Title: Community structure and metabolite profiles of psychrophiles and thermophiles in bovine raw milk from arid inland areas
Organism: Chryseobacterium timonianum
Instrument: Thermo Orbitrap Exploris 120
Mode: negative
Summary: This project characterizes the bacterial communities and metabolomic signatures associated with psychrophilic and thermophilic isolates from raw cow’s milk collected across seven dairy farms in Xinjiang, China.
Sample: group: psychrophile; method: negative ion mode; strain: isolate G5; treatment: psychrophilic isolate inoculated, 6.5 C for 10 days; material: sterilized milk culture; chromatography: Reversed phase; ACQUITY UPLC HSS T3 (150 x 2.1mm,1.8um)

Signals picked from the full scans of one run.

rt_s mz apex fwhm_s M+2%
329 146.994 2.1e4 19 -
329 338.985 1.9e4 1 -
329 213.964 1.6e4 2 -
329 855.661 1.6e4 4 -
329 154.999 1.3e4 3 -
330 389.189 7.3e4 2 -
330 369.139 7.2e4 2 -
330 533.138 5.1e4 11 -
330 929.606 2.2e4 3 -
330 331.249 2.0e4 4 -
330 510.173 1.9e4 3 -
330 309.993 1.8e4 8 -
330 337.200 1.8e4 2 -
330 849.598 1.7e4 7 -
330 461.008 2.3e4 18 -
330 904.539 2.0e4 2 -
330 647.467 1.7e4 3 -
330 111.009 1.7e4 4 -
330 114.937 1.6e4 5 -
330 215.033 1.5e4 2 -
330 111.045 1.5e4 4 -
330 323.169 7.5e4 10 -
330 874.667 2.3e4 4 -
331 501.055 1.8e5 23 -
331 255.968 2.3e4 13 -
331 459.045 2.3e4 11 -
331 549.083 2.3e4 2 -
331 466.057 2.0e4 20 -
331 411.385 2.0e4 6 -
331 407.247 1.3e4 2 -
331 359.084 1.1e5 32 -
331 487.343 6.8e4 3 -
331 763.151 4.3e4 2 -
331 433.193 3.1e4 4 -
331 313.072 2.7e4 1 -
331 237.917 2.6e4 24 -
331 863.077 2.6e4 2 -
331 382.988 2.4e4 4 -
331 182.010 1.9e4 7 -
331 641.001 1.8e4 2 -
331 788.546 1.7e4 2 -
331 394.868 1.7e4 3 -
331 177.092 1.1e5 3 -
331 284.268 2.3e4 15 -
331 314.896 2.2e4 16 -
331 447.116 2.1e4 10 -
331 698.631 1.8e4 2 -
331 375.181 1.5e4 3 -
331 118.927 6.7e4 3 -
331 441.127 4.0e4 3 -
331 381.225 3.2e4 4 -
331 452.089 2.6e4 3 -
331 623.042 2.5e4 6 -
331 155.994 2.4e4 11 -
331 640.002 2.3e4 9 -
331 431.118 2.2e4 2 -
331 138.971 2.0e4 20 -
331 180.067 1.7e4 4 -
331 285.207 1.5e4 3 -
331 542.081 1.5e4 4 -
332 396.146 8.2e4 3 -
332 214.859 5.9e4 4 -
332 459.202 4.7e4 2 -
332 199.851 4.5e4 5 -
332 599.221 4.5e4 3 -
332 731.228 3.1e4 3 -
332 292.837 2.5e4 3 -
332 459.100 2.3e4 2 -
332 395.151 2.1e4 2 -
332 552.181 2.0e4 6 -
332 164.072 1.8e4 2 -
332 671.261 1.8e5 3 30
332 379.156 1.6e5 3 -
332 791.286 1.2e5 5 47
332 217.854 1.1e5 6 -
332 369.127 1.0e5 3 36
332 623.345 1.0e5 2 -
332 645.328 9.8e4 2 -
332 644.961 9.5e4 2 -
332 347.056 8.8e4 3 -
332 485.134 8.1e4 3 -
332 191.108 8.0e4 2 -
332 643.444 6.0e4 2 -
332 243.197 4.8e4 4 -
332 607.119 4.7e4 3 -
332 851.252 3.5e4 3 -
332 218.852 3.5e4 6 -
332 568.271 3.4e4 2 -
332 533.349 3.3e4 4 -
332 395.212 3.2e4 2 -
332 409.136 3.2e4 2 -
332 699.138 3.1e4 7 -
332 535.199 2.9e4 4 -
332 653.286 2.9e4 3 -
332 721.421 2.8e4 3 -
332 238.892 2.7e4 6 -
332 606.033 2.7e4 6 -
332 531.119 2.6e4 10 -
332 183.012 2.6e4 3 -
332 449.313 1.6e4 1 -
332 239.913 1.5e4 2 -
332 691.136 1.5e4 4 -
332 451.087 8.7e4 3 -
332 773.275 6.8e4 5 36
332 279.164 4.1e4 2 -
332 257.212 3.1e4 11 -
332 316.779 2.7e4 4 -
332 296.830 2.6e4 7 -
332 855.660 2.5e4 3 -
332 515.123 2.2e4 4 -
332 405.231 2.1e4 17 -
332 826.561 1.9e4 3 -
332 144.046 1.9e4 2 -
332 586.082 1.8e4 11 -
332 324.021 1.6e4 2 -
333 277.181 9.2e4 3 -
333 213.880 5.5e4 32 -
333 407.087 4.4e4 13 -
333 977.213 2.9e4 6 -
333 425.149 2.4e4 2 -
333 178.051 2.1e4 2 -
333 147.030 1.8e4 3 -
333 196.885 1.8e4 2 -
333 213.026 1.8e4 4 -
333 196.853 2.8e4 9 -
333 257.819 2.1e4 4 -
333 115.004 1.9e4 1 -
333 731.544 1.8e4 2 -
333 216.861 1.7e4 5 -
333 605.032 4.4e4 7 -
333 647.467 2.1e4 2 -
333 581.033 6.2e4 42 -
333 122.025 5.0e4 140 -
333 375.275 4.9e4 4 -
333 124.041 4.1e4 14 -
333 242.176 2.7e4 10 -
333 475.200 2.6e4 17 -
333 196.984 2.2e4 7 -
333 257.176 2.1e4 4 -
333 145.051 1.9e4 6 -
333 623.258 1.8e4 2 -
333 328.113 1.4e4 2 -
334 351.221 9.7e4 3 -
334 929.195 6.4e4 3 -
334 643.334 2.6e4 2 -
334 376.857 2.4e4 8 -
334 146.966 1.9e4 2 -
334 562.026 1.7e4 10 -
334 450.166 1.6e4 4 -
334 300.255 5.2e4 3 -
334 377.162 5.1e4 2 -
334 394.152 5.1e4 2 -
334 503.055 4.9e4 22 -
334 483.140 3.6e4 2 -
334 534.140 2.1e4 10 -
334 349.008 2.0e4 3 -
334 393.218 1.8e4 1 -
334 669.267 1.7e5 2 -
334 789.291 1.3e5 2 -
334 464.074 1.3e5 3 -
334 771.280 9.2e4 2 -
334 437.056 8.2e4 3 -
334 125.900 5.8e4 54 -
334 315.254 4.9e4 4 -
334 367.133 4.6e4 2 -
334 313.148 3.3e4 3 -
334 114.056 3.1e4 10 -
334 142.051 2.8e4 20 -
334 212.104 2.5e4 10 -
334 355.224 2.2e4 4 -
335 427.077 8.1e4 4 -
335 519.015 4.3e4 2 -
335 849.256 3.2e4 2 -
335 200.859 3.2e4 13 -
335 439.052 3.0e4 3 -
335 566.276 2.5e4 1 -
335 597.227 2.5e4 2 -
335 180.989 2.4e4 4 -
335 115.040 2.4e4 14 -
335 715.513 2.1e4 2 -
335 255.968 2.0e4 3 -
335 729.234 3.5e4 2 -
335 112.052 2.1e4 8 -
335 361.081 1.8e4 4 -
335 143.035 1.7e4 3 -
335 554.179 3.8e4 29 -
335 299.223 3.0e4 10 -
335 672.470 1.9e4 2 -
335 198.004 1.8e4 8 -
336 639.001 3.0e4 11 -
336 370.160 2.2e4 18 -
336 194.856 2.2e4 12 -
336 510.173 1.5e4 2 -
336 313.239 1.2e5 4 -
336 527.319 2.7e4 5 -
336 210.932 2.2e4 8 -
336 114.937 1.9e4 4 -
336 258.023 1.5e4 2 -
336 335.051 5.8e4 4 -
336 281.212 3.1e4 3 -
336 619.275 2.8e4 2 -
336 256.847 2.8e4 42 -
336 849.599 2.1e4 1 -
336 528.182 1.8e4 2 -
336 599.044 5.4e4 23 -
336 360.085 3.1e4 11 -
336 587.329 2.3e4 3 -
336 441.193 2.1e4 6 -
336 241.181 1.7e4 2 -
336 355.158 1.7e4 2 -
336 197.903 1.4e4 2 -
337 337.200 9.9e4 3 -
337 437.222 9.1e4 2 -
337 293.212 8.1e4 6 -
337 258.999 3.2e4 6 -
337 122.000 2.6e4 10 -
337 823.582 2.5e4 8 -
337 307.186 2.3e4 3 -
337 383.192 2.0e4 3 -
337 182.993 1.5e4 4 -
337 553.178 9.1e4 31 -
337 101.025 7.5e4 30 -
337 305.189 6.4e4 3 -
337 313.220 3.4e4 2 -
337 929.607 3.3e4 10 -
337 827.163 3.3e4 3 -
337 113.025 3.1e4 15 -
337 267.197 2.4e4 4 -
337 629.304 2.0e4 2 -
337 905.543 1.9e4 2 -
337 493.242 1.7e4 2 -
337 367.143 1.7e4 2 -
337 396.061 1.6e5 22 -
337 398.058 6.9e4 24 -
337 419.302 4.1e4 5 -
337 399.170 2.6e4 3 -
337 393.101 1.6e4 2 -
337 654.164 1.6e4 3 -
337 903.589 1.5e4 3 -
338 406.090 7.8e4 35 -
338 529.057 7.2e4 3 -
338 130.999 3.6e4 10 -
338 140.986 2.8e4 22 -
338 411.385 2.7e4 10 -
338 146.966 2.4e4 6 -
338 180.067 2.3e4 4 -
338 152.036 2.1e4 3 -
338 151.040 2.0e4 4 -
338 201.906 2.0e4 4 -
338 395.266 1.7e4 4 -
338 158.010 1.6e4 1 -
338 993.208 3.5e4 2 -
338 377.086 3.4e4 8 -
338 346.177 3.3e4 2 -
338 158.082 2.5e4 5 -
338 154.999 1.6e4 2 -
338 763.151 4.0e4 5 -
338 385.307 3.1e4 2 -
338 429.198 2.4e4 14 -
338 236.105 2.1e4 2 -
338 355.224 2.1e4 7 -
338 821.632 2.0e4 3 -
338 583.298 1.7e4 2 -
338 215.033 1.6e4 2 -
338 663.569 1.5e4 2 -
338 407.247 1.5e4 2 -
338 433.237 4.7e4 9 -
338 585.082 4.6e4 24 -
338 865.183 3.1e4 6 -
338 215.877 2.5e4 9 -
338 405.304 2.4e4 7 -
338 688.603 2.2e4 2 -
338 527.091 1.8e4 6 -
338 517.261 1.6e4 3 -
339 649.126 5.6e4 2 -
339 582.034 2.6e4 16 -
339 868.644 2.4e4 6 -
339 730.577 2.3e4 3 -
339 505.320 1.6e4 3 -
339 284.268 3.5e4 14 -
339 820.565 2.9e4 7 -
339 173.958 2.0e4 3 -
339 324.021 1.8e4 3 -
339 597.045 1.2e5 46 -
339 337.239 2.8e4 2 -
339 874.668 2.8e4 10 -
339 329.153 2.7e4 15 -
339 481.331 2.4e4 7 -
339 552.181 2.4e4 6 -
339 288.045 2.1e4 2 -
340 602.072 4.2e4 22 -
340 657.012 3.2e4 23 -
340 695.466 2.6e4 2 -
340 382.988 2.4e4 8 -
340 473.243 1.8e4 1 -
340 794.547 1.6e4 2 -
340 508.350 1.6e4 3 -
340 342.265 2.8e4 2 -
340 242.176 2.1e4 3 -
340 154.966 1.4e4 3 -
340 635.152 2.6e4 7 -
340 554.338 2.6e4 12 -
340 571.338 1.9e4 2 -
340 459.203 7.4e4 3 -
340 409.245 3.2e4 3 -
340 767.372 2.8e4 2 -
340 134.047 2.8e4 32 -
340 300.255 2.5e4 4 -
340 394.017 2.4e4 8 -
340 510.102 1.8e4 2 -
340 713.129 1.6e4 2 -
341 321.244 1.2e5 2 -
341 561.024 3.8e4 38 -
341 930.609 2.9e4 7 -
341 581.139 1.9e4 5 -
341 158.082 1.8e4 2 -
341 510.172 1.7e4 4 -
341 686.476 1.5e4 2 -
341 833.317 1.1e5 2 37
341 365.234 9.7e4 2 -
341 395.244 5.1e4 3 -
341 327.254 4.1e4 10 -
341 411.159 3.7e4 2 -
341 465.159 3.7e4 2 -
341 493.119 3.6e4 2 -
341 431.221 2.3e4 3 -
341 212.104 1.8e4 5 -
341 543.080 1.6e4 2 -
341 588.127 1.5e4 4 -
341 453.126 1.3e5 2 -
341 815.306 8.1e4 3 33
341 713.292 7.7e4 2 34
341 463.328 4.4e4 3 -
341 421.188 4.1e4 3 -
341 438.178 3.9e4 2 -
341 697.391 3.7e4 4 -
341 334.051 2.7e4 17 -
341 849.649 2.4e4 9 -
341 338.188 2.4e4 2 -
341 586.082 2.3e4 3 -
341 623.258 1.7e4 3 -
342 503.064 4.9e4 2 -
342 183.030 2.6e4 36 -
342 527.292 2.2e4 6 -
342 155.994 1.9e4 12 -
342 138.890 1.7e4 5 -
342 393.017 6.8e4 42 -
342 929.196 3.9e4 5 -
342 819.300 2.9e4 1 -
342 501.070 1.5e5 3 -
342 491.090 8.5e4 2 -
342 285.207 2.7e4 6 -
342 146.994 2.4e4 11 -
342 271.120 2.1e4 20 -
342 286.987 1.8e4 4 -
342 239.077 1.8e4 2 -
342 426.201 1.8e4 3 -
342 580.035 1.2e5 34 -
342 337.185 8.7e4 8 -
342 583.027 7.8e4 3 -
342 379.280 6.2e4 3 -
342 309.207 5.1e4 3 -
342 114.056 2.6e4 5 -
342 183.005 2.4e4 2 -
342 196.984 2.2e4 5 -
342 674.515 2.0e4 6 -
343 735.437 5.4e4 3 -
343 196.853 2.8e4 6 -
343 464.106 2.7e4 2 -
343 835.619 2.4e4 5 -
343 144.046 2.0e4 6 -
343 116.036 2.0e4 12 -
343 238.084 2.0e4 2 -
343 112.052 1.9e4 3 -
343 685.277 1.4e5 3 28
343 393.172 1.4e5 3 -
343 805.301 1.4e5 3 -
343 806.302 1.2e5 2 -
343 787.290 1.1e5 3 39
343 499.150 7.4e4 3 -
343 613.237 5.3e4 1 -
343 791.283 4.6e4 2 -
343 621.135 4.4e4 2 -
343 202.044 4.2e4 35 -
343 341.234 3.9e4 4 -
343 423.116 3.6e4 3 -
343 301.239 3.5e4 8 -
343 606.033 2.1e4 8 -
343 405.231 1.8e4 3 -
343 555.177 1.8e4 15 -
343 213.026 1.5e4 2 -
343 383.143 1.1e5 3 -
343 657.461 9.4e4 2 -
343 673.359 7.8e4 3 -
343 410.162 7.7e4 3 -
343 299.027 5.4e4 2 -
343 455.143 4.3e4 3 -
343 582.287 3.4e4 1 -
343 483.048 3.3e4 14 -
343 356.019 3.2e4 3 -
